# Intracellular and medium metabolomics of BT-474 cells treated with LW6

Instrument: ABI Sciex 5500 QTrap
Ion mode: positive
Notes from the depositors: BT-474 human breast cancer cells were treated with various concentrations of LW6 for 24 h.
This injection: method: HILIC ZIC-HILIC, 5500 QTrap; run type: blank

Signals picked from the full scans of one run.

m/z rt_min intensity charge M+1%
86.096 3.52 1.3e3 - -
69.070 3.84 6.2e2 - -
86.096 4.11 1.2e3 - -
69.070 4.24 5.0e2 - -
69.070 4.45 1.0e3 - -
86.096 4.47 2.2e3 - -
69.070 4.88 8.7e2 - -
69.070 5.18 1.9e3 - -
69.070 5.43 1.5e3 - -
90.055 6.03 1.3e6 - -
76.039 6.60 3.9e4 - -
122.027 6.80 3.2e4 - -
60.080 9.08 5.1e3 - -
